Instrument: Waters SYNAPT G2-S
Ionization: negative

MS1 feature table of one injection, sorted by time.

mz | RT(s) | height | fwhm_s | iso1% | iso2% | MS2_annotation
218.995 | 139 | 9.9e4 | 20 | - | - | C7H7O6S-
245.010 | 139 | 9.2e4 | 17 | - | - |
377.139 | 139 | 4.0e4 | 17 | 16 | - |
401.174 | 139 | 3.1e4 | 20 | 19 | - |
371.092 | 139 | 2.1e4 | 17 | - | - |
359.129 | 139 | 2.0e4 | 24 | 19 | - |
399.159 | 139 | 1.2e4 | 20 | - | - |
240.979 | 139 | 1.1e4 | 12 | - | - |
151.039 | 139 | 1.0e4 | 17 | - | - |
161.023 | 139 | 1.0e4 | 20 | - | - |
399.121 | 139 | 1.0e4 | 25 | - | - |
415.153 | 139 | 8.4e3 | 29 | - | - |
123.045 | 139 | 7.1e3 | 32 | - | - |
393.073 | 139 | 6.9e3 | 17 | - | - |
383.091 | 139 | 4.9e3 | 20 | - | - |
320.113 | 139 | 4.0e3 | 12 | - | - |
165.054 | 139 | 3.8e3 | 17 | - | - |
403.154 | 139 | 3.4e3 | 54 | 22 | - |
443.184 | 139 | 3.3e3 | 37 | 29 | - |
135.045 | 139 | 3.3e3 | 36 | - | - |
331.135 | 139 | 2.9e3 | 42 | - | - |
261.131 | 139 | 2.5e3 | 32 | - | - |
381.135 | 139 | 2.1e3 | 25 | - | - |
431.219 | 139 | 1.6e3 | 15 | - | - |
409.146 | 139 | 1.4e3 | 24 | - | - |
212.000 | 144 | 1.4e6 | 12 | - | - |
178.049 | 144 | 1.2e6 | 12 | - | - |
145.061 | 144 | 1.3e5 | 12 | - | - |
250.069 | 144 | 1.9e4 | 25 | - | - |
167.037 | 144 | 1.8e4 | 24 | - | - |
127.050 | 144 | 1.1e4 | 12 | - | - |
383.037 | 144 | 5.5e3 | 15 | - | - |
241.105 | 144 | 4.0e3 | 29 | - | - |
217.106 | 144 | 3.8e3 | 20 | - | - |
399.087 | 144 | 2.8e3 | 15 | - | - |
355.097 | 144 | 2.6e3 | 20 | - | - |
401.138 | 144 | 2.3e3 | 37 | - | - |
306.096 | 144 | 2.1e3 | 24 | - | - |
305.102 | 144 | 1.7e3 | 20 | - | - |
149.060 | 144 | 1.2e3 | 20 | - | - |
287.019 | 148 | 3.9e5 | 12 | - | - |
241.116 | 148 | 1.3e5 | 17 | 11 | - |
373.107 | 148 | 1.7e4 | 17 | 20 | - |
275.019 | 148 | 1.2e4 | 17 | - | - |
309.102 | 148 | 6.4e3 | 12 | - | - |
367.097 | 148 | 5.4e3 | 25 | - | - |
395.088 | 148 | 5.1e3 | 20 | - | - |
335.129 | 148 | 4.8e3 | 17 | - | - |
289.034 | 148 | 4.7e3 | 20 | - | - |
195.065 | 148 | 3.8e3 | 20 | - | - |
443.151 | 148 | 2.0e3 | 20 | - | - |
213.075 | 148 | 1.9e3 | 20 | - | - |
361.107 | 148 | 1.8e3 | 29 | - | - |
290.103 | 148 | 1.5e3 | 24 | - | - |
235.057 | 148 | 1.4e3 | 25 | - | - |
590.140 | 148 | 1.2e3 | 53 | - | - |
371.128 | 151 | 1.0e4 | 17 | - | - |
107.050 | 151 | 5.1e3 | 29 | - | - |
181.086 | 151 | 3.2e3 | 24 | - | - |
419.184 | 151 | 3.0e3 | 20 | - | - |
469.160 | 151 | 1.3e3 | 37 | - | - |
371.093 | 156 | 1.9e4 | 17 | - | - |
193.034 | 156 | 6.6e3 | 17 | - | - |
201.112 | 160 | 7.2e4 | 17 | - | - |
242.010 | 160 | 4.8e4 | 17 | - | - |
343.135 | 160 | 1.7e4 | 17 | 16 | - |
269.097 | 160 | 1.0e4 | 17 | - | - |
347.129 | 160 | 7.7e3 | 17 | - | - |
193.047 | 160 | 6.3e3 | 25 | - | - |
341.119 | 160 | 6.2e3 | 20 | - | - |
190.050 | 160 | 3.9e3 | 20 | - | - |
225.111 | 160 | 3.8e3 | 17 | - | - |
497.178 | 160 | 3.6e3 | 13 | - | - |
455.146 | 160 | 2.9e3 | 13 | - | - |
237.072 | 160 | 2.3e3 | 20 | - | - |
411.120 | 160 | 1.7e3 | 12 | - | - |
376.228 | 160 | 1.3e3 | 17 | - | - |
171.102 | 160 | 1.3e3 | 17 | - | - |
203.000 | 164 | 2.2e5 | 21 | - | - |
345.150 | 164 | 8.9e4 | 17 | 14 | - |
350.083 | 164 | 2.3e4 | 17 | - | - |
349.144 | 164 | 9.0e3 | 17 | - | - |
413.137 | 164 | 8.4e3 | 12 | - | - |
418.068 | 164 | 6.2e3 | 17 | - | - |
218.995 | 164 | 5.0e3 | 21 | - | - |
155.107 | 164 | 3.3e3 | 28 | - | - |
372.063 | 164 | 3.1e3 | 28 | - | - |
221.078 | 164 | 2.1e3 | 40 | - | - |
421.164 | 164 | 1.7e3 | 37 | - | - |
362.159 | 164 | 1.1e3 | 17 | - | - |
331.118 | 168 | 1.6e5 | 13 | - | - |
151.039 | 168 | 2.6e4 | 25 | - | - |
243.121 | 168 | 6.8e3 | 20 | - | - |
363.123 | 168 | 4.3e3 | 17 | - | - |
495.175 | 168 | 3.1e3 | 15 | 28 | - |
400.161 | 168 | 1.9e3 | 17 | - | - |
467.144 | 168 | 1.3e3 | 45 | - | - |
427.190 | 173 | 6.5e4 | 12 | 19 | - |
245.046 | 173 | 1.8e4 | 15 | - | - |
173.081 | 173 | 1.2e4 | 15 | - | - |
153.019 | 173 | 7.0e3 | 12 | - | - |
192.065 | 173 | 6.5e3 | 12 | - | - |
543.034 | 173 | 4.7e3 | 12 | - | - |
111.081 | 173 | 2.6e3 | 15 | - | - |
465.190 | 173 | 1.4e3 | 24 | - | - |
187.006 | 176 | 3.1e6 | 12 | - | - |
107.050 | 176 | 1.7e5 | 12 | - | - |
189.002 | 176 | 1.0e5 | 15 | - | - |
557.249 | 176 | 5.8e3 | 28 | - | - |
195.063 | 176 | 2.9e3 | 17 | - | - |
333.133 | 176 | 2.8e3 | 52 | - | - |
308.113 | 176 | 1.7e3 | 20 | - | - |
373.108 | 180 | 1.7e4 | 15 | - | - |
395.090 | 180 | 9.2e3 | 20 | - | - |
463.079 | 180 | 4.4e3 | 28 | - | - |
227.127 | 180 | 3.2e3 | 15 | - | - |
273.005 | 180 | 2.9e3 | 15 | - | - |
197.080 | 180 | 1.4e3 | 32 | - | - |
497.191 | 180 | 1.1e3 | 65 | - | - |
557.049 | 184 | 6.5e4 | 13 | - | - |
255.132 | 184 | 3.0e4 | 20 | - | - |
165.055 | 184 | 2.1e4 | 13 | - | - |
579.030 | 184 | 2.0e4 | 13 | - | - |
375.123 | 184 | 2.0e4 | 17 | 18 | - |
401.136 | 184 | 1.8e4 | 24 | - | - |
203.000 | 184 | 1.2e4 | 17 | - | - |
145.061 | 184 | 8.7e3 | 25 | - | - |
397.105 | 184 | 7.7e3 | 20 | - | - |
233.041 | 184 | 6.7e3 | 17 | - | - |
429.205 | 184 | 6.3e3 | 53 | 22 | - |
381.022 | 184 | 5.4e3 | 17 | - | - |
403.190 | 184 | 5.2e3 | 17 | - | - |
447.215 | 184 | 4.3e3 | 17 | - | - |
287.146 | 184 | 2.5e3 | 20 | - | - |
281.111 | 184 | 1.9e3 | 33 | - | - |
130.966 | 184 | 1.1e3 | 17 | - | - |
445.163 | 184 | 1.1e3 | 41 | - | - |
229.106 | 184 | 1.1e3 | 20 | - | - |
185.080 | 188 | 2.4e4 | 20 | - | - |
431.221 | 188 | 7.6e3 | 32 | 22 | - |
141.091 | 188 | 2.5e3 | 37 | - | - |
333.150 | 188 | 1.4e3 | 25 | - | - |
229.142 | 188 | 1.2e3 | 20 | - | - |
239.088 | 193 | 1.5e4 | 16 | - | - |
219.122 | 193 | 6.3e3 | 16 | - | - |
243.121 | 193 | 3.8e3 | 20 | - | - |
357.114 | 193 | 2.8e3 | 16 | - | - |
171.102 | 193 | 2.2e3 | 16 | - | - |
203.127 | 193 | 1.9e3 | 25 | - | - |
397.144 | 193 | 1.9e3 | 53 | - | - |
349.145 | 193 | 1.6e3 | 17 | - | - |
443.184 | 193 | 1.4e3 | 28 | - | - |
181.086 | 193 | 1.3e3 | 25 | - | - |
212.001 | 196 | 9.2e3 | 16 | - | - |
267.132 | 196 | 3.7e3 | 25 | 15 | - |
259.025 | 196 | 3.5e3 | 25 | - | - |
201.111 | 196 | 2.1e3 | 16 | - | - |
471.176 | 196 | 1.1e3 | 36 | - | - |
439.153 | 201 | 1.2e4 | 15 | 24 | - |
363.161 | 201 | 7.1e3 | 20 | - | - |
403.154 | 201 | 6.2e3 | 20 | 20 | - |
285.130 | 201 | 3.1e3 | 15 | - | - |
441.168 | 201 | 2.7e3 | 15 | - | - |
425.136 | 201 | 2.0e3 | 20 | 13 | - |
431.220 | 204 | 4.7e3 | 32 | - | - |
361.145 | 208 | 8.2e3 | 15 | 16 | - |
453.167 | 208 | 3.6e3 | 12 | - | - |
449.195 | 208 | 3.4e3 | 28 | 23 | - |
383.127 | 208 | 3.2e3 | 15 | - | - |
447.179 | 208 | 2.0e3 | 33 | - | - |
385.180 | 213 | 7.3e3 | 20 | - | - |
219.062 | 213 | 5.8e3 | 20 | 10 | - |
425.174 | 213 | 5.1e3 | 16 | 27 | - |
153.091 | 213 | 1.7e3 | 25 | - | - |
269.136 | 213 | 1.6e3 | 20 | - | - |
385.143 | 213 | 1.4e3 | 41 | - | - |
493.160 | 213 | 1.2e3 | 28 | - | - |
387.196 | 216 | 1.4e4 | 12 | 22 | - |
245.137 | 216 | 2.6e3 | 23 | - | - |
455.181 | 216 | 2.2e3 | 16 | - | - |
281.136 | 216 | 1.8e3 | 32 | - | - |
431.147 | 216 | 1.4e3 | 28 | - | - |
217.046 | 216 | 1.3e3 | 20 | - | - |
243.121 | 221 | 9.1e3 | 16 | - | - |
207.062 | 221 | 6.2e3 | 16 | - | - |
265.103 | 221 | 3.6e3 | 25 | - | - |
141.091 | 221 | 2.4e3 | 25 | - | - |
275.048 | 221 | 1.4e3 | 20 | - | - |
463.080 | 224 | 6.3e4 | 16 | - | - |
231.122 | 224 | 5.1e3 | 12 | - | - |
343.135 | 224 | 4.5e3 | 32 | - | - |
399.160 | 224 | 4.3e3 | 25 | - | - |
381.113 | 224 | 3.5e3 | 16 | - | - |
507.042 | 224 | 2.8e3 | 28 | - | - |
171.101 | 224 | 2.1e3 | 12 | - | - |
253.104 | 224 | 2.0e3 | 35 | - | - |
405.170 | 224 | 1.3e3 | 36 | - | - |
447.216 | 229 | 4.4e3 | 35 | 22 | - |
445.182 | 229 | 2.0e3 | 28 | - | - |
229.143 | 229 | 1.8e3 | 12 | - | - |
